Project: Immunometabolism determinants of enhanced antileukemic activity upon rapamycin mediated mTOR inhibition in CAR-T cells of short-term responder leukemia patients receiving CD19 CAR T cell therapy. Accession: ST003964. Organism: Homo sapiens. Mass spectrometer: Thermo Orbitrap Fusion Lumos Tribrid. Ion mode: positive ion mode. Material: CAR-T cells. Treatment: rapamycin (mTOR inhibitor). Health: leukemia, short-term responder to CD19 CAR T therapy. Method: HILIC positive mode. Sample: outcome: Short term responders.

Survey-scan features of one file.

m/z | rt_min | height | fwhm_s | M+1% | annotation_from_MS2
650.644 | 1.06 | 2.6e6 | 4 | 54 |
369.351 | 1.06 | 2.3e6 | 3 | 30 |
542.207 | 1.06 | 2.3e6 | 4 | 29 |
673.281 | 1.06 | 1.9e6 | 3 | 32 |
313.120 | 1.06 | 1.9e6 | 3 | 20 |
83.060 | 1.06 | 1.7e6 | 2 | - |
604.603 | 1.06 | 1.5e6 | 3 | 52 |
477.180 | 1.07 | 9.6e6 | 3 | 24 |
494.207 | 1.07 | 4.8e6 | 3 | 26 |
122.096 | 1.07 | 4.3e6 | 5 | - | C8H12N+
369.182 | 1.07 | 3.7e6 | 3 | 20 |
259.169 | 1.07 | 1.7e6 | 3 | 16 |
540.534 | 1.07 | 1.7e6 | 3 | 35 |
458.420 | 1.08 | 4.4e7 | 5 | 28 | C27H56NO4+
520.509 | 1.08 | 1.2e7 | 3 | 34 | Cer 34:1;O2, C34H67NO3 [M+H-H2O]+
226.180 | 1.08 | 1.1e7 | 3 | 13 | C13H24NO2+
338.342 | 1.08 | 9.3e6 | 3 | 28 |
228.196 | 1.08 | 9.1e6 | 3 | 13 |
538.519 | 1.08 | 6.4e6 | 3 | 38 | Cer 34:1;O2, C34H67NO3 [M+H]+
209.154 | 1.08 | 5.3e6 | 3 | 16 | C13H21O2+
244.191 | 1.08 | 5.0e6 | 3 | 12 |
125.107 | 1.08 | 2.5e6 | 6 | - | C7H13N2+
173.133 | 1.08 | 2.5e6 | 2 | 11 |
191.143 | 1.08 | 2.1e6 | 3 | 12 |
198.185 | 1.08 | 2.1e6 | 3 | - |
208.170 | 1.08 | 2.1e6 | 3 | - |
439.340 | 1.08 | 1.8e6 | 2 | 30 |
264.269 | 1.08 | 1.7e6 | 4 | 24 |
485.290 | 1.09 | 1.0e7 | 3 | 31 | C29H41O6+
502.316 | 1.09 | 8.7e6 | 4 | 30 | C29H44NO6+
399.347 | 1.09 | 7.6e6 | 3 | 26 | C24H47O4+
325.310 | 1.09 | 5.7e6 | 4 | 20 | C21H41O2+
434.384 | 1.09 | 5.3e6 | 3 | 26 | C24H52NO5+
417.357 | 1.09 | 3.6e6 | 5 | 26 |
95.085 | 1.09 | 2.6e6 | 3 | - |
671.358 | 1.09 | 2.1e6 | 3 | - |
354.337 | 1.09 | 1.6e6 | 4 | - |
381.297 | 1.10 | 2.5e6 | 5 | 21 |
359.316 | 1.11 | 7.1e7 | 3 | 24 | MG 18:0, C21H42O4 [M+H]+
376.342 | 1.11 | 4.6e7 | 3 | 21 | C21H46NO4+
430.389 | 1.11 | 1.5e7 | 6 | 30 | C25H52NO4+
267.268 | 1.11 | 8.7e6 | 3 | 20 | C18H35O+
352.321 | 1.11 | 2.6e6 | 6 | 25 |
257.057 | 1.11 | 2.5e6 | 4 | - |
285.279 | 1.11 | 2.0e6 | 4 | 22 |
109.101 | 1.11 | 1.9e6 | 3 | - |
249.258 | 1.11 | 1.7e6 | 3 | - |
341.305 | 1.12 | 7.6e7 | 3 | 22 | C21H41O3+
313.274 | 1.12 | 4.0e6 | 4 | 25 | C19H37O3+
274.084 | 1.12 | 2.2e6 | 3 | - |
422.311 | 1.12 | 2.0e6 | 3 | 20 |
331.284 | 1.13 | 4.1e6 | 4 | 19 |
416.352 | 1.13 | 3.0e6 | 4 | - |
383.316 | 1.13 | 2.7e6 | 4 | 21 |
348.311 | 1.13 | 1.9e6 | 4 | 19 |
91.054 | 1.13 | 1.8e6 | 5 | - |
355.284 | 1.14 | 1.4e8 | 4 | 22 | C21H39O4+
390.321 | 1.14 | 4.1e7 | 3 | 24 |
373.295 | 1.14 | 3.3e7 | 3 | 23 | C21H41O5+
124.087 | 1.14 | 4.3e6 | 4 | - |
253.253 | 1.14 | 3.9e6 | 4 | 21 | C17H33O+
122.096 | 1.14 | 3.7e6 | 2 | - |
628.184 | 1.14 | 2.7e6 | 4 | 20 |
83.060 | 1.14 | 2.6e6 | 9 | - |
336.326 | 1.14 | 2.1e6 | 5 | 20 |
81.045 | 1.14 | 1.6e6 | 16 | - |
299.258 | 1.15 | 5.8e6 | 4 | 20 | C18H35O3+
281.248 | 1.15 | 3.1e6 | 4 | 25 |
135.080 | 1.15 | 2.9e6 | 3 | - | C9H11O+
327.253 | 1.16 | 5.5e6 | 3 | 20 | C19H35O4+
395.277 | 1.16 | 4.5e6 | 4 | 22 |
295.118 | 1.16 | 2.0e6 | 3 | - |
397.201 | 1.16 | 1.8e6 | 4 | 37 |
415.212 | 1.17 | 1.8e8 | 3 | 26 |
432.238 | 1.17 | 6.2e7 | 3 | 25 |
240.181 | 1.17 | 3.8e7 | 3 | 10 | C10H22O5 [M+NH4]+
119.086 | 1.17 | 1.9e7 | 3 | 9 |
281.138 | 1.17 | 7.8e6 | 3 | 17 | C15H21O5+
223.154 | 1.17 | 5.4e6 | 3 | - |
437.193 | 1.17 | 4.7e6 | 2 | 25 |
91.054 | 1.17 | 3.7e6 | 2 | - |
362.290 | 1.17 | 2.4e6 | 3 | 28 |
107.086 | 1.17 | 1.8e6 | 3 | - |
369.263 | 1.17 | 1.5e6 | 3 | - |
387.180 | 1.18 | 2.1e7 | 2 | 24 |
404.207 | 1.18 | 1.2e7 | 2 | 24 | C22H30NO6+
357.300 | 1.18 | 9.3e6 | 3 | 21 |
473.264 | 1.18 | 6.8e6 | 3 | 29 |
331.131 | 1.18 | 5.8e6 | 2 | - |
339.289 | 1.18 | 4.9e6 | 4 | 24 | C21H39O3+
265.253 | 1.18 | 4.1e6 | 3 | - |
122.096 | 1.18 | 4.0e6 | 2 | - |
105.070 | 1.18 | 3.7e6 | 3 | - |
297.134 | 1.18 | 2.8e6 | 3 | 17 |
118.065 | 1.18 | 2.2e6 | 4 | - |
74.096 | 1.18 | 1.7e6 | 9 | - |
387.193 | 1.19 | 7.7e7 | 2 | 21 |
284.207 | 1.19 | 1.6e7 | 2 | 13 |
404.220 | 1.19 | 8.9e6 | 2 | 20 |
474.415 | 1.19 | 4.1e6 | 2 | 25 |
445.246 | 1.19 | 3.7e6 | 2 | - |
446.384 | 1.19 | 1.7e6 | 3 | 29 |
810.599 | 1.19 | 2.5e7 | 3 | 53 | C44H86NNaO8P+
782.569 | 1.19 | 2.0e7 | 3 | 46 |
808.584 | 1.19 | 1.9e7 | 3 | 50 |
812.613 | 1.19 | 1.2e7 | 3 | 36 |
768.590 | 1.19 | 7.8e6 | 2 | 49 |
814.630 | 1.19 | 7.4e6 | 3 | 62 | PC 38:2, C46H88NO8P [M+H]+
415.342 | 1.19 | 6.8e6 | 3 | - |
836.614 | 1.19 | 5.6e6 | 3 | 50 |
796.620 | 1.19 | 5.1e6 | 3 | 59 |
834.599 | 1.19 | 4.8e6 | 3 | 59 |
806.569 | 1.19 | 4.4e6 | 3 | 48 |
794.605 | 1.19 | 4.3e6 | 3 | 54 |
772.621 | 1.19 | 3.2e6 | 3 | 49 |
838.629 | 1.19 | 3.2e6 | 3 | 47 |
450.379 | 1.19 | 2.9e6 | 3 | - |
550.629 | 1.19 | 2.9e6 | 3 | 55 |
832.584 | 1.19 | 2.9e6 | 3 | 55 |
766.574 | 1.19 | 2.7e6 | 3 | 54 |
774.637 | 1.19 | 2.4e6 | 3 | 37 |
800.615 | 1.19 | 2.3e6 | 3 | 56 |
780.552 | 1.19 | 1.7e6 | 3 | - |
792.590 | 1.19 | 1.7e6 | 3 | 77 |
760.585 | 1.21 | 8.8e7 | 3 | 47 | PC 34:1, C42H82NO8P [M+H]+
786.600 | 1.21 | 4.4e7 | 3 | 48 | PC 36:2, C44H84NO8P [M+H]+
788.614 | 1.21 | 2.9e7 | 3 | 44 | PC 36:1, C44H86NO8P [M+H]+
734.569 | 1.21 | 2.7e7 | 4 | 49 |
732.554 | 1.21 | 1.7e7 | 4 | 45 |
758.569 | 1.21 | 1.5e7 | 3 | 47 | C42H81NO8P+
784.583 | 1.21 | 1.4e7 | 3 | 49 |
746.606 | 1.21 | 1.2e7 | 3 | 46 |
718.574 | 1.21 | 8.8e6 | 3 | 39 | PC O-32:1, C40H80NO7P [M+H]+
752.558 | 1.21 | 7.1e6 | 3 | 43 |
724.527 | 1.21 | 6.8e6 | 3 | 41 | C41H75NO7P+
720.589 | 1.21 | 6.3e6 | 4 | 50 |
774.599 | 1.21 | 4.2e6 | 3 | 52 |
744.590 | 1.21 | 4.1e6 | 3 | 49 |
184.073 | 1.21 | 3.1e6 | 5 | - |
748.527 | 1.21 | 2.9e6 | 3 | 48 |
692.559 | 1.21 | 2.8e6 | 5 | 63 | PC O-30:0, C38H78NO7P [M+H]+
778.573 | 1.21 | 2.7e6 | 3 | 47 |
772.584 | 1.21 | 2.4e6 | 3 | 55 |
794.567 | 1.21 | 2.3e6 | 3 | 32 |
84.509 | 1.21 | 2.3e6 | 3 | - |
776.558 | 1.21 | 2.2e6 | 3 | 53 |
792.552 | 1.21 | 2.1e6 | 4 | 47 |
577.519 | 1.21 | 1.8e6 | 3 | 44 |
796.582 | 1.21 | 1.7e6 | 3 | 63 |
780.589 | 1.21 | 1.5e6 | 4 | - |
706.538 | 1.21 | 8.3e6 | 5 | 42 | C38H76NO8P [M+H]+
768.553 | 1.21 | 6.8e6 | 4 | 44 |
746.569 | 1.21 | 6.5e6 | 5 | 46 |
750.542 | 1.21 | 5.3e6 | 3 | 46 | C43H77NO7P+
744.553 | 1.21 | 3.7e6 | 4 | 44 |
720.553 | 1.21 | 2.6e6 | 5 | 51 |
766.537 | 1.21 | 2.2e6 | 3 | 43 |
702.542 | 1.21 | 2.0e6 | 5 | 38 |
718.538 | 1.21 | 1.9e6 | 8 | 51 |
332.331 | 1.23 | 1.9e6 | 5 | 24 |
384.384 | 1.24 | 3.3e6 | 4 | 32 |
125.107 | 1.24 | 3.1e6 | 3 | - | C7H13N2+
400.379 | 1.25 | 2.1e6 | 4 | 28 | C24H50NO3+
75.044 | 1.26 | 1.1e7 | 9 | 4 |
372.347 | 1.26 | 1.7e6 | 5 | 23 |
114.091 | 1.27 | 4.1e6 | 3 | - |
256.300 | 1.27 | 2.0e6 | 5 | 20 | C17H38N [M]+
202.217 | 1.28 | 4.8e6 | 5 | 11 |
703.575 | 1.29 | 1.5e7 | 5 | 44 |
130.159 | 1.29 | 3.9e6 | 6 | 10 |
136.062 | 1.29 | 1.7e6 | 3 | - | Adenine, C5H5N5 [M+H]+
125.107 | 1.31 | 5.1e6 | 9 | 9 | C7H13N2+
186.222 | 1.31 | 4.8e6 | 6 | 14 | C12H28N+
74.096 | 1.31 | 4.1e6 | 14 | 6 |
813.684 | 1.31 | 2.6e6 | 6 | 54 | SM 42:2;O2, C47H93N2O6P [M+H]+
83.060 | 1.31 | 2.4e6 | 19 | 7 |
103.131 | 1.31 | 2.2e6 | 2 | - |
102.128 | 1.32 | 3.5e7 | 9 | 6 | C6H16N+
114.091 | 1.32 | 6.7e6 | 14 | 8 | C6H12NO+
181.026 | 1.32 | 2.3e6 | 15 | - |
288.290 | 1.32 | 1.7e6 | 6 | 20 |
124.087 | 1.39 | 2.9e6 | 14 | - | C6H10N3+
102.128 | 1.44 | 1.9e7 | 4 | - | C6H16N+
210.993 | 1.49 | 3.7e6 | 224 | - |
122.096 | 1.50 | 8.0e6 | 7 | 9 | C8H12N+
130.159 | 1.50 | 1.5e6 | 10 | - |
144.982 | 1.57 | 6.9e7 | 16 | 4 |
124.087 | 1.57 | 3.2e6 | 5 | 6 | C6H10N3+
121.966 | 1.57 | 2.2e6 | 6 | - |
103.955 | 1.57 | 1.9e6 | 16 | - |
288.254 | 1.59 | 4.3e6 | 21 | - | Lauryl diethanolamide, C16H33NO3 [M+H]+
252.020 | 1.61 | 1.1e7 | 224 | 10 |
229.004 | 1.61 | 2.2e6 | 222 | - |
759.564 | 1.62 | 1.7e6 | 11 | - |
338.342 | 1.63 | 3.4e6 | 232 | 24 | FA 22:1 amide, C22H43NO [M+H]+
166.097 | 1.63 | 2.3e6 | 4 | 12 | C8H12N3O+
122.096 | 1.64 | 1.9e7 | 3 | 6 | C8H12N+
114.091 | 1.65 | 2.8e7 | 3 | - | C6H12NO+
123.055 | 1.68 | 1.0e7 | 11 | 6 | Nicotinamide, C6H6N2O [M+H]+
226.180 | 1.68 | 1.6e6 | 5 | 14 | C13H24NO2+
136.062 | 1.69 | 1.9e6 | 15 | - | C5H6N5+
124.087 | 1.72 | 2.3e6 | 6 | - | C6H10N3+
83.060 | 1.72 | 2.2e6 | 7 | - |
144.982 | 1.73 | 3.0e7 | 3 | - |
136.062 | 1.77 | 2.0e6 | 7 | - | C5H6N5+
79.021 | 1.80 | 1.2e7 | 4 | 2 |
83.060 | 1.81 | 2.2e6 | 10 | - |
195.123 | 1.83 | 1.2e7 | 4 | 8 |
217.105 | 1.83 | 1.9e6 | 5 | 8 |
103.131 | 1.84 | 1.8e6 | 11 | - |
226.180 | 1.85 | 4.5e6 | 5 | 13 | C13H24NO2+
151.097 | 1.86 | 5.2e6 | 4 | 6 |
244.191 | 1.86 | 3.3e6 | 6 | 14 | C13H26NO3+
173.078 | 1.86 | 1.7e6 | 4 | - |
144.982 | 1.87 | 4.4e7 | 31 | - |
146.980 | 1.87 | 2.0e7 | 33 | - |
121.966 | 1.87 | 1.7e6 | 8 | - |
125.107 | 1.88 | 6.2e6 | 4 | 7 | C7H13N2+
123.055 | 1.90 | 1.3e8 | 3 | 7 | Nicotinamide, C6H6N2O [M+H]+
79.021 | 1.91 | 1.9e6 | 4 | - |
80.049 | 1.91 | 1.5e6 | 4 | - |
239.149 | 1.92 | 3.5e6 | 5 | 12 |
103.131 | 1.93 | 1.9e6 | 5 | - |
124.087 | 1.95 | 2.4e6 | 16 | - | C6H10N3+
136.062 | 1.95 | 2.1e6 | 20 | - | C5H6N5+
300.202 | 2.00 | 1.5e6 | 5 | 14 | C12H26O7 [M+NH4]+
125.107 | 2.01 | 2.7e6 | 7 | - | C7H13N2+
83.060 | 2.03 | 2.2e6 | 16 | - |
103.131 | 2.03 | 2.0e6 | 8 | 3 |
810.681 | 2.04 | 2.3e6 | 5 | 56 | HexCer 42:2;O2, C48H91NO8 [M+H]+
812.696 | 2.04 | 2.1e6 | 6 | 50 | HexCer 42:1;O2, C48H93NO8 [M+H]+
103.131 | 2.08 | 2.1e6 | 9 | - |
124.087 | 2.14 | 2.1e6 | 11 | - |
700.572 | 2.21 | 4.6e6 | 5 | 46 | HexCer 34:1;O2, C40H77NO8 [M+H]+
520.509 | 2.21 | 2.6e6 | 5 | 41 | C34H66NO2+
682.561 | 2.21 | 2.4e6 | 5 | 46 |
83.060 | 2.23 | 2.0e6 | 5 | - |
125.107 | 2.25 | 3.1e6 | 9 | - | C7H13N2+
136.062 | 2.25 | 1.7e6 | 12 | - | C5H6N5+
288.290 | 2.28 | 1.6e6 | 6 | 21 |
103.131 | 2.33 | 2.3e6 | 18 | - |
83.060 | 2.35 | 2.0e6 | 13 | - |
125.107 | 2.37 | 3.1e6 | 13 | - | C7H13N2+
130.159 | 2.43 | 2.3e6 | 50 | - |
124.087 | 2.43 | 2.0e6 | 10 | - |
136.062 | 2.54 | 1.6e6 | 9 | 9 | C5H6N5+
192.159 | 2.60 | 2.2e7 | 15 | 10 | Triisopropanolamine, C9H21NO3 [M+H]+
174.149 | 2.61 | 1.5e6 | 23 | 10 | C9H20NO2+
125.107 | 2.64 | 3.1e6 | 9 | - | C7H13N2+
103.131 | 2.64 | 2.4e6 | 14 | - |
83.060 | 2.67 | 1.7e6 | 6 | - |
136.062 | 2.71 | 1.5e6 | 15 | - | C5H6N5+
125.107 | 2.72 | 3.1e6 | 5 | - | C7H13N2+
170.081 | 2.72 | 2.4e6 | 14 | - | pyridoxine, C8H11NO3 [M+H]+
83.060 | 2.80 | 2.3e6 | 9 | - |
208.154 | 2.80 | 2.0e6 | 13 | 11 | C9H22NO4+
124.087 | 2.81 | 4.0e6 | 7 | 7 |
103.131 | 2.82 | 2.5e6 | 12 | - |
121.966 | 2.82 | 1.6e6 | 11 | - |
103.955 | 2.82 | 1.6e6 | 60 | - |
124.087 | 2.84 | 2.1e6 | 4 | - |
605.550 | 2.85 | 2.6e6 | 58 | - | C39H74O5 [M+H-H2O]+
83.060 | 2.88 | 2.0e6 | 4 | - |
144.982 | 2.90 | 4.7e7 | 57 | - |
146.980 | 2.90 | 2.1e7 | 57 | - |
125.107 | 2.91 | 3.0e6 | 9 | - | C7H13N2+
124.087 | 2.92 | 2.1e6 | 5 | - |
130.159 | 2.96 | 2.2e6 | 4 | - |
577.519 | 2.96 | 1.9e6 | 13 | 43 | C37H70O5 [M+H-H2O]+
83.060 | 2.98 | 2.1e6 | 6 | - |
103.131 | 2.99 | 2.7e6 | 11 | - |
125.107 | 3.05 | 3.0e6 | 11 | - | C7H13N2+
130.159 | 3.10 | 2.3e6 | 13 | - |
103.131 | 3.16 | 2.8e6 | 6 | - |
124.087 | 3.16 | 2.2e6 | 5 | - |
83.060 | 3.23 | 2.1e6 | 10 | - |
124.087 | 3.25 | 2.2e6 | 2 | - |
130.159 | 3.26 | 2.0e6 | 9 | - |
125.107 | 3.27 | 3.0e6 | 5 | - | C7H13N2+
125.107 | 3.34 | 3.0e6 | 9 | - | C7H13N2+
124.087 | 3.37 | 2.3e6 | 9 | - |
103.131 | 3.45 | 2.7e6 | 3 | - |
760.584 | 3.46 | 1.6e6 | 52 | - | PC 34:1, C42H82NO8P [M+H]+
122.096 | 3.48 | 4.6e6 | 90 | - | C8H12N+
83.060 | 3.48 | 2.0e6 | 12 | - |
103.955 | 3.51 | 1.6e6 | 7 | - |
121.966 | 3.51 | 1.5e6 | 6 | - |
125.107 | 3.55 | 3.0e6 | 5 | - | C7H13N2+
124.087 | 3.60 | 2.2e6 | 4 | - |
125.107 | 3.63 | 2.9e6 | 3 | - | C7H13N2+
103.131 | 3.64 | 2.9e6 | 3 | - |
124.087 | 3.66 | 2.2e6 | 8 | - |
83.060 | 3.68 | 2.0e6 | 8 | - |
125.107 | 3.69 | 3.0e6 | 3 | - | C7H13N2+
83.060 | 3.72 | 2.0e6 | 3 | - |
121.966 | 3.77 | 1.5e6 | 12 | - |
125.107 | 3.80 | 2.8e6 | 8 | - | C7H13N2+
74.096 | 3.84 | 5.8e6 | 3 | - |
83.060 | 3.88 | 2.2e6 | 19 | - |
125.107 | 4.04 | 3.1e6 | 2 | - | C7H13N2+
124.087 | 4.04 | 2.2e6 | 17 | - |
74.096 | 4.09 | 6.7e6 | 5 | - |
125.107 | 4.09 | 3.0e6 | 15 | - | C7H13N2+
103.131 | 4.10 | 3.0e6 | 10 | - |
124.087 | 4.12 | 2.2e6 | 5 | - |
144.982 | 4.17 | 5.1e7 | 77 | - |
146.980 | 4.17 | 2.3e7 | 70 | - |
124.087 | 4.17 | 2.3e6 | 6 | - |
121.966 | 4.17 | 1.6e6 | 6 | - |
103.955 | 4.17 | 1.5e6 | 40 | - |
102.128 | 4.19 | 4.2e7 | 3 | - | C6H16N+
74.096 | 4.20 | 7.8e6 | 9 | - |
130.159 | 4.22 | 2.1e6 | 15 | - |
83.060 | 4.26 | 2.1e6 | 4 | - |
124.087 | 4.29 | 2.2e6 | 6 | - |
125.107 | 4.35 | 3.0e6 | 8 | - | C7H13N2+
83.060 | 4.35 | 2.0e6 | 8 | - |
130.159 | 4.42 | 1.7e6 | 5 | - |
146.980 | 4.45 | 1.9e7 | 7 | - |
103.131 | 4.45 | 3.3e6 | 22 | - |
124.087 | 4.45 | 2.2e6 | 3 | - |
74.096 | 4.50 | 8.9e6 | 20 | - |
125.107 | 4.50 | 2.8e6 | 7 | - | C7H13N2+
144.982 | 4.51 | 4.2e7 | 3 | - |
83.060 | 4.54 | 2.1e6 | 14 | - |
144.982 | 4.56 | 4.9e7 | 9 | - |
146.980 | 4.56 | 2.2e7 | 9 | - |
74.096 | 4.56 | 8.3e6 | 4 | - |
130.159 | 4.60 | 2.1e6 | 17 | - |
102.128 | 4.61 | 4.9e7 | 40 | 0 | C6H16N+
74.096 | 4.61 | 9.7e6 | 5 | - |
125.107 | 4.61 | 3.0e6 | 4 | - | C7H13N2+
74.096 | 4.64 | 9.2e6 | 4 | - |
83.060 | 4.69 | 1.9e6 | 2 | - |
125.107 | 4.72 | 2.9e6 | 3 | - | C7H13N2+
74.096 | 4.75 | 1.0e7 | 5 | - |
83.060 | 4.75 | 2.1e6 | 3 | - |
124.087 | 4.81 | 2.2e6 | 11 | - |
130.159 | 4.81 | 1.9e6 | 5 | - |
74.096 | 4.85 | 1.0e7 | 7 | - |
74.096 | 4.89 | 9.4e6 | 3 | - |
766.574 | 4.94 | 1.6e6 | 12 | 51 | PC O-36:5, C44H80NO7P [M+H]+
103.131 | 4.97 | 3.4e6 | 19 | - |
103.131 | 4.99 | 3.1e6 | 3 | - |
125.107 | 5.01 | 3.1e6 | 13 | - | C7H13N2+
124.087 | 5.01 | 2.1e6 | 8 | - | C6H10N3+
836.615 | 5.02 | 2.4e6 | 20 | 50 |
834.600 | 5.03 | 2.2e6 | 19 | 53 | PC 40:6, C48H84NO8P [M+H]+
832.585 | 5.03 | 1.6e6 | 13 | 54 | PC 40:7, C48H82NO8P [M+H]+
130.159 | 5.05 | 1.9e6 | 15 | - |
796.621 | 5.07 | 2.7e6 | 14 | 45 |
794.605 | 5.07 | 1.5e6 | 19 | 53 | PC O-38:5, C46H84NO7P [M+H]+
103.131 | 5.08 | 3.2e6 | 3 | - |
810.600 | 5.10 | 1.1e7 | 15 | 47 | PC 38:4, C46H84NO8P [M+H]+
808.585 | 5.10 | 8.4e6 | 15 | 48 |
130.159 | 5.10 | 2.1e6 | 5 | - |
124.087 | 5.10 | 2.1e6 | 5 | - | C6H10N3+
102.128 | 5.11 | 4.4e7 | 5 | 7 | C6H16N+
124.087 | 5.14 | 1.9e6 | 2 | - | C6H10N3+
102.128 | 5.18 | 5.0e7 | 6 | - | C6H16N+
74.096 | 5.19 | 1.1e7 | 20 | - |
114.066 | 5.19 | 2.3e6 | 3 | - |
124.087 | 5.19 | 2.1e6 | 12 | - | C6H10N3+
125.107 | 5.20 | 2.9e6 | 8 | - | C7H13N2+
776.558 | 5.20 | 2.1e6 | 15 | 59 | C45H79NO7P+
122.096 | 5.21 | 4.6e6 | 83 | - | C8H12N+
752.558 | 5.25 | 5.2e6 | 20 | 47 |
768.590 | 5.25 | 3.8e6 | 11 | 54 | PC O-36:4, C44H82NO7P [M+H]+
806.569 | 5.25 | 2.6e6 | 11 | - | PC 38:6, C46H80NO8P [M+H]+
130.159 | 5.25 | 2.0e6 | 7 | - |
778.574 | 5.25 | 1.7e6 | 23 | - | C45H81NO7P+
102.128 | 5.28 | 5.0e7 | 3 | 7 | C6H16N+
74.096 | 5.29 | 1.2e7 | 4 | - |
812.614 | 5.30 | 4.0e6 | 22 | - | PC 38:3, C46H86NO8P [M+H]+
782.569 | 5.31 | 1.1e7 | 14 | 45 |
121.966 | 5.31 | 1.6e6 | 21 | - |
813.619 | 5.33 | 2.0e6 | 18 | - |
750.543 | 5.34 | 2.8e6 | 28 | 48 | C43H77NO7P+
130.159 | 5.34 | 2.0e6 | 5 | - |
102.128 | 5.35 | 5.5e7 | 11 | 7 | C6H16N+
122.096 | 5.35 | 4.9e6 | 14 | - | C8H12N+
814.631 | 5.35 | 3.3e6 | 18 | 51 | PC 38:2, C46H88NO8P [M+H]+
125.107 | 5.35 | 3.0e6 | 7 | - | C7H13N2+
83.060 | 5.35 | 2.2e6 | 11 | - |
86.060 | 5.35 | 1.7e6 | 9 | 5 | C4H8NO+
114.066 | 5.39 | 9.7e6 | 14 | 5 |
748.527 | 5.39 | 2.7e6 | 13 | 47 | C43H75NO7P+
130.159 | 5.39 | 1.9e6 | 2 | - |
774.637 | 5.40 | 1.6e6 | 15 | - | PC O-36:1, C44H88NO7P [M+H]+
125.107 | 5.41 | 2.6e6 | 4 | - | C7H13N2+
103.131 | 5.43 | 3.3e6 | 12 | - |
786.600 | 5.44 | 2.1e7 | 17 | 48 | PC 36:2, C44H84NO8P [M+H]+
103.131 | 5.44 | 3.6e6 | 2 | - |
86.060 | 5.46 | 2.0e6 | 3 | - | C4H8NO+
83.060 | 5.47 | 2.1e6 | 9 | - |
74.096 | 5.48 | 1.3e7 | 3 | - |
724.528 | 5.48 | 6.7e6 | 14 | 46 | C41H74NO7P [M+H]+
102.128 | 5.49 | 5.0e7 | 10 | - | C6H16N+
74.096 | 5.49 | 1.3e7 | 5 | - |
125.107 | 5.49 | 2.9e6 | 9 | - | C7H13N2+
